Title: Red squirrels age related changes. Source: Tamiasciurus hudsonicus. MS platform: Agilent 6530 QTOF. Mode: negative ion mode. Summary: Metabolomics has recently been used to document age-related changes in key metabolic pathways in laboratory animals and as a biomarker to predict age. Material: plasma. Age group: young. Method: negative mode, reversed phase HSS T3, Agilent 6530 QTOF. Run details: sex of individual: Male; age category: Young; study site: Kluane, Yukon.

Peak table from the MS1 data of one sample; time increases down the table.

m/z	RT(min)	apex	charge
501.277	21.85	2.9e3	-
117.929	21.85	2.3e3	-
557.311	21.85	2.3e3	1
128.950	21.85	2.1e3	-
655.438	21.85	2.0e3	-
98.939	21.85	1.6e3	-
134.893	21.85	3.7e3	-
620.277	21.85	3.0e3	-
502.289	21.85	2.5e3	-
556.323	21.85	2.3e3	-
347.104	21.85	2.3e3	-
314.119	21.85	1.9e3	-
648.266	21.85	1.8e3	-
784.475	21.85	1.7e3	-
369.234	21.85	1.6e3	-
487.294	21.85	1.6e3	-
496.303	21.85	1.4e3	-
397.179	21.86	8.6e3	1
630.303	21.86	8.1e3	1
429.194	21.86	7.3e3	-
328.100	21.86	4.8e3	-
878.522	21.86	4.4e3	1
498.265	21.86	3.5e3	-
284.224	21.86	3.0e3	-
359.115	21.86	2.9e3	-
634.246	21.86	2.7e3	1
283.232	21.86	2.5e3	-
132.940	21.86	1.9e3	-
723.421	21.86	1.8e3	1
58.997	21.86	1.6e3	-
814.559	21.87	4.8e3	1
285.242	21.87	4.7e3	1
516.287	21.87	3.9e3	1
698.292	21.87	1.9e3	-
594.305	21.87	1.5e3	-
365.231	21.88	9.7e3	1
475.273	21.89	4.3e3	-
449.153	21.89	3.7e3	1
331.222	21.90	4.9e3	1
858.526	21.90	2.5e3	1
739.414	21.90	1.8e3	1
807.505	21.90	1.6e3	1
894.518	21.90	7.4e3	1
531.136	21.90	3.3e3	1
852.472	21.90	2.0e3	-
581.163	21.90	1.9e3	-
721.417	21.90	1.5e3	-
462.178	21.90	1.4e3	-
73.030	21.91	8.7e3	-
498.100	21.91	5.4e3	1
513.176	21.91	5.3e3	1
507.144	21.91	3.8e3	1
845.374	21.91	3.5e3	1
475.133	21.91	3.1e3	1
835.351	21.91	2.4e3	-
510.320	21.91	2.3e3	1
505.073	21.91	2.2e3	-
534.095	21.91	1.8e3	-
837.349	21.91	1.6e3	-
536.092	21.91	1.3e3	-
697.432	21.92	4.5e3	1
506.130	21.92	3.7e3	-
838.335	21.92	2.8e3	-
417.172	21.92	2.5e3	-
938.505	21.92	2.4e3	1
517.116	21.92	2.3e3	-
928.478	21.92	2.1e3	1
525.132	21.92	1.9e3	-
492.152	21.92	1.8e3	-
575.147	21.92	1.4e3	-
450.263	21.93	6.2e3	-
790.560	21.93	5.7e3	1
531.133	21.93	4.3e3	1
727.449	21.93	2.8e3	1
397.171	21.93	2.0e3	1
422.110	21.93	1.7e3	-
557.265	21.93	1.3e3	-
271.227	21.94	6.1e3	-
610.248	21.94	3.5e3	-
624.262	21.94	2.8e3	1
478.296	21.94	2.6e3	-
305.247	21.94	2.6e3	-
451.272	21.94	1.5e3	-
843.552	21.94	1.5e3	-
749.426	21.94	1.3e3	-
606.303	21.95	8.1e3	1
369.213	21.95	3.8e3	-
371.223	21.95	2.7e3	1
674.290	21.95	2.0e3	-
446.347	21.95	1.6e3	-
309.174	21.95	5.7e3	1
401.255	21.95	4.9e3	-
385.292	21.95	2.9e3	1
596.277	21.95	2.8e3	-
293.210	21.95	1.9e3	-
429.300	21.96	9.6e3	1
475.306	21.96	8.2e3	1
269.212	21.96	3.3e3	1
433.295	21.96	3.0e3	1
465.284	21.96	2.6e3	1
